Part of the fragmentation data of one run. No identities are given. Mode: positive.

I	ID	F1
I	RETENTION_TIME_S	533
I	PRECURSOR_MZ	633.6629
m/z Abundance
252.267 9.9
253.272 7.0
264.269 100.0
265.272 81.6
282.278 14.5
283.281 10.3
368.389 3.1
369.389 3.2
603.623 7.5
615.625 42.3

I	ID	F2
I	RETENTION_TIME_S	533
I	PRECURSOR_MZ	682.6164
m/z Abundance
159.118 13.1
161.128 9.9
189.166 7.7
255.209 9.5
283.236 11.2
311.264 7.9
367.337 84.8
385.345 100.0
609.410 11.9
647.612 9.4
664.644 8.6
664.677 15.3
665.453 32.0
665.593 14.4

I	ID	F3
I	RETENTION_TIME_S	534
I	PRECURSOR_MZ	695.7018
m/z Abundance
264.268 11.5
579.539 3.5
580.536 100.0
614.620 3.5
632.633 31.4
650.645 13.1
660.599 4.2
678.517 2.0
695.699 7.3

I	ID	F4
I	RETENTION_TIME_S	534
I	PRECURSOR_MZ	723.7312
m/z Abundance
59.063 2.7
74.098 7.4
88.112 2.7
264.269 5.9
282.276 1.9
540.481 2.1
580.540 2.2
608.557 3.5
614.630 2.5
618.610 5.3
624.629 2.7
632.637 28.5
650.642 12.2
723.728 100.0

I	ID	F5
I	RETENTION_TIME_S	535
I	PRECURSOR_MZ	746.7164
m/z Abundance
184.074 10.8
310.309 2.5
647.457 100.0
746.708 8.2

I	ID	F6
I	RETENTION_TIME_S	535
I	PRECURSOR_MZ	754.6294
m/z Abundance
88.115 3.5
184.072 6.5
655.657 3.6
667.550 4.3
672.626 46.0
686.649 4.1
695.507 6.1
695.525 4.4
697.343 3.8
712.384 10.8
712.403 3.8
713.388 100.0
737.541 4.7
754.633 44.4

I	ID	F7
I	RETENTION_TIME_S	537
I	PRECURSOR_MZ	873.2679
m/z Abundance
59.063 5.3
184.075 6.9
785.600 0.6
786.605 10.0
873.269 100.0

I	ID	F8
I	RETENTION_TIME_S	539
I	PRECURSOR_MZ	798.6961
m/z Abundance
100.114 4.1
184.071 9.3
391.285 10.5
429.307 4.7
699.593 72.3
738.580 3.4
738.605 2.4
749.484 2.6
762.615 5.7
765.514 2.9
780.571 2.6
780.721 4.2
781.574 3.0
798.690 100.0

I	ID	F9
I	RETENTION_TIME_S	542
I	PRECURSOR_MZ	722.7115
m/z Abundance
59.063 10.5
369.350 0.6
579.530 0.6
605.645 1.1
607.569 1.6
622.648 0.8
623.654 5.1
646.651 3.7
664.664 0.7
687.622 0.5
704.691 1.7
722.713 100.0

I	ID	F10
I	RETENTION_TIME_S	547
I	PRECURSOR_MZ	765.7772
m/z Abundance
88.114 5.1
100.113 12.4
298.314 3.2
369.355 3.9
370.357 3.8
580.538 7.6
648.667 43.7
660.666 11.2
666.675 100.0
678.677 5.4
680.622 15.9
703.607 2.2
747.687 5.8
765.777 52.8

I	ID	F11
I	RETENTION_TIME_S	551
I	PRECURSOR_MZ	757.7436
m/z Abundance
55.058 2.4
83.087 7.0
100.113 77.7
337.242 2.4
338.245 2.0
697.587 7.3
755.326 2.2
757.741 100.0

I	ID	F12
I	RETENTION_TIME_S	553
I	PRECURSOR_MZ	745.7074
m/z Abundance
70.067 0.6
88.077 24.6
88.113 11.8
184.071 0.7
646.601 0.6
743.335 0.5
745.711 100.0

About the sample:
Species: Homo sapiens
Clinical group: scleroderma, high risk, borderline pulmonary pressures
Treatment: rest
Method: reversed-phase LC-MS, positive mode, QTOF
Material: plasma
Data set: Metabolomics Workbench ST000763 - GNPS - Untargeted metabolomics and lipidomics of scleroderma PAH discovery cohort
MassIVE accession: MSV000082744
